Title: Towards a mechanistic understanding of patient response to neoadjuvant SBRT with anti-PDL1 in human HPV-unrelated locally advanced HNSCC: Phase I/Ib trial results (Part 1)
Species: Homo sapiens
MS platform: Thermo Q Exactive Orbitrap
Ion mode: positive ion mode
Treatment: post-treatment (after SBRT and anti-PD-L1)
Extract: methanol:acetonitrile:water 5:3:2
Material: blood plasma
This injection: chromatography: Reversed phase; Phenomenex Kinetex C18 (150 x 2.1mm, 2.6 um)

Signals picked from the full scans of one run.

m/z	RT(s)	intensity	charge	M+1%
834.599	227	1.0e5	1	52
180.022	227	9.5e4	-	-
166.064	227	9.3e4	-	-
142.991	227	9.1e4	-	-
411.263	227	8.7e4	-	-
225.986	227	8.4e4	-	-
150.128	227	7.9e4	-	-
543.324	227	7.9e4	-	-
82.023	227	7.8e4	-	-
169.046	227	7.1e4	-	-
770.566	227	6.8e4	-	-
412.294	227	6.0e4	-	-
95.546	227	5.9e4	-	-
217.104	227	5.7e4	-	-
240.232	227	5.1e4	-	-
798.538	227	4.8e4	1	76
706.537	227	4.8e4	-	-
794.603	227	4.5e4	-	-
209.013	228	3.4e5	-	-
228.007	228	2.0e5	-	-
140.996	228	1.9e5	-	-
224.988	228	1.9e5	1	22
182.022	228	1.7e5	-	-
182.962	228	1.5e5	-	-
143.981	228	1.5e5	-	-
140.986	228	8.7e4	-	-
226.216	228	6.8e4	-	-
74.531	228	6.4e4	-	-
133.033	228	2.4e5	-	-
111.541	228	1.7e5	-	-
185.983	228	1.3e5	-	-
132.032	228	1.3e5	-	-
103.051	228	1.1e5	-	-
188.978	228	8.1e4	-	-
69.995	228	7.8e4	-	-
117.028	228	6.1e4	-	-
410.761	228	1.5e5	-	-
420.763	228	1.4e5	-	-
391.777	228	1.3e5	-	-
478.329	228	1.2e5	-	-
701.558	229	3.3e5	1	42
807.572	229	2.1e5	-	-
732.552	229	1.9e5	1	48
729.589	229	1.7e5	-	-
689.558	229	1.3e5	-	-
342.277	229	1.1e5	-	-
785.650	229	1.1e5	-	-
138.055	229	3.3e5	-	-
675.542	229	2.1e5	1	31
811.668	229	1.3e5	-	-
759.636	229	1.2e5	-	-
99.532	229	9.1e4	-	-
302.176	229	8.2e4	-	-
544.339	229	3.7e5	1	30
546.354	229	1.9e5	-	-
89.009	229	1.8e5	-	-
352.290	229	1.2e5	-	-
813.683	229	1.1e5	-	-
131.022	229	1.1e5	-	-
108.523	229	9.9e4	-	-
191.014	229	9.9e4	-	-
199.015	229	8.9e4	-	-
187.071	229	8.4e4	-	-
140.951	230	3.6e5	-	-
215.984	230	3.5e5	-	-
174.957	230	3.3e5	-	-
406.747	230	2.7e5	2	54
542.321	230	2.3e5	-	-
237.020	230	2.3e5	-	-
289.630	230	1.7e5	2	43
112.518	230	1.6e5	-	-
91.006	230	1.3e5	-	-
110.009	230	1.3e5	-	-
134.530	230	1.2e5	-	-
418.747	230	1.1e5	-	-
510.355	230	8.9e4	-	-
165.991	230	8.8e4	-	-
120.026	230	2.0e5	-	-
800.615	230	1.6e5	-	-
90.009	230	1.3e5	-	-
380.256	230	1.2e5	-	-
131.023	230	8.6e4	-	-
108.525	230	7.4e4	-	-
400.763	230	1.4e5	2	61
113.519	230	9.7e4	-	-
121.023	230	8.2e4	-	-
331.675	230	7.9e4	-	-
83.487	230	7.7e4	-	-
82.638	230	7.4e4	-	-
570.355	231	7.6e4	-	-
198.017	231	3.6e5	-	-
482.324	231	2.2e5	-	-
98.962	231	1.5e5	-	-
85.085	231	1.4e5	-	-
103.032	231	6.9e4	-	-
543.325	231	5.4e4	-	-
165.983	231	3.0e5	-	-
568.339	231	2.9e5	1	35
124.956	231	1.7e5	-	-
125.530	231	1.6e5	-	-
